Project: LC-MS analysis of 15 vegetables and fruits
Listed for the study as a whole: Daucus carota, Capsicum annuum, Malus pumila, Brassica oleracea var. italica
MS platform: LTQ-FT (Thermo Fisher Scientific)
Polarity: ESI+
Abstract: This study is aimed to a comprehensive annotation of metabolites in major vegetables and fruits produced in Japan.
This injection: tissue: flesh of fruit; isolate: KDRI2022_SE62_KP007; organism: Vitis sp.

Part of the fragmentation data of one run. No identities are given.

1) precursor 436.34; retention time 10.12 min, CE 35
```
391.01 | 100.0%
148.93 | 3.7%
```

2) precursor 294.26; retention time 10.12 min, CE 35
```
249.01 | 100.0%
252.75 | 6.9%
276.02 | 3.8%
172.92 | 2.4%
```

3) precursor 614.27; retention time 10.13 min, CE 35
```
422.40 | 100.0%
467.30 | 87.6%
455.41 | 75.1%
478.99 | 69.1%
308.67 | 42.0%
596.27 | 40.4%
578.13 | 39.9%
439.40 | 36.0%
264.83 | 24.5%
415.26 | 24.4%
359.42 | 21.6%
597.30 | 20.8%
595.54 | 10.8%
```

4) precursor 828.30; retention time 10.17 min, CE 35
```
648.25 | 100.0%
486.26 | 76.9%
666.22 | 33.1%
324.11 | 20.1%
630.32 | 16.0%
306.30 | 15.6%
342.18 | 15.4%
504.03 | 10.3%
288.14 | 6.7%
569.64 | 6.6%
450.27 | 6.3%
611.97 | 3.9%
390.25 | 3.5%
432.30 | 3.1%
468.21 | 3.0%
750.84 | 2.8%
822.99 | 2.7%
```

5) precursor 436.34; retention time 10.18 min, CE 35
```
391.01 | 100.0%
149.12 | 3.3%
427.13 | 2.5%
227.30 | 2.1%
```

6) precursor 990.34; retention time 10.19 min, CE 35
```
810.23 | 100.0%
486.24 | 28.6%
666.23 | 18.6%
828.22 | 17.1%
648.27 | 13.1%
342.18 | 12.9%
792.38 | 12.9%
949.43 | 10.5%
324.18 | 8.8%
468.28 | 8.5%
288.34 | 4.3%
504.14 | 4.1%
366.15 | 3.2%
726.46 | 2.1%
774.25 | 2.1%
990.48 | 2.0%
```

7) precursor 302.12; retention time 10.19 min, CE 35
```
273.07 | 100.0%
285.08 | 70.2%
267.13 | 10.2%
164.05 | 7.2%
284.24 | 5.3%
215.11 | 3.0%
163.00 | 2.4%
```

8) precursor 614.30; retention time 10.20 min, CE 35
```
575.08 | 100.0%
600.68 | 92.9%
429.30 | 69.7%
532.00 | 54.2%
455.26 | 32.2%
559.92 | 30.9%
568.93 | 30.0%
177.08 | 21.7%
573.50 | 21.6%
597.36 | 18.2%
371.32 | 16.9%
```

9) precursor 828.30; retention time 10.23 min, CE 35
```
648.29 | 100.0%
486.26 | 56.2%
666.28 | 25.2%
468.26 | 18.7%
324.13 | 17.9%
630.40 | 14.2%
342.06 | 10.0%
306.33 | 7.8%
288.01 | 6.6%
612.13 | 5.7%
450.24 | 5.5%
810.55 | 4.9%
809.93 | 4.9%
504.20 | 4.3%
270.20 | 2.6%
307.07 | 2.3%
```

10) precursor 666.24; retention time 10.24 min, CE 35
```
486.19 | 100.0%
324.20 | 44.5%
504.21 | 18.8%
306.12 | 12.8%
468.19 | 6.4%
288.10 | 6.4%
342.29 | 4.1%
```

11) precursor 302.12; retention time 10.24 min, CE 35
```
273.15 | 100.0%
285.10 | 65.4%
267.13 | 11.0%
163.97 | 5.3%
283.97 | 2.5%
215.06 | 2.3%
```

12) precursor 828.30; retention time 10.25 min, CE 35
```
648.20 | 100.0%
486.25 | 49.2%
666.16 | 33.4%
649.28 | 21.5%
468.22 | 17.6%
667.33 | 14.9%
342.17 | 14.0%
487.20 | 13.9%
324.10 | 12.3%
630.32 | 11.6%
306.10 | 10.7%
504.21 | 8.8%
288.16 | 7.3%
631.43 | 5.6%
612.27 | 5.0%
810.49 | 4.8%
450.28 | 4.4%
811.25 | 4.2%
325.17 | 3.0%
594.21 | 2.8%
```
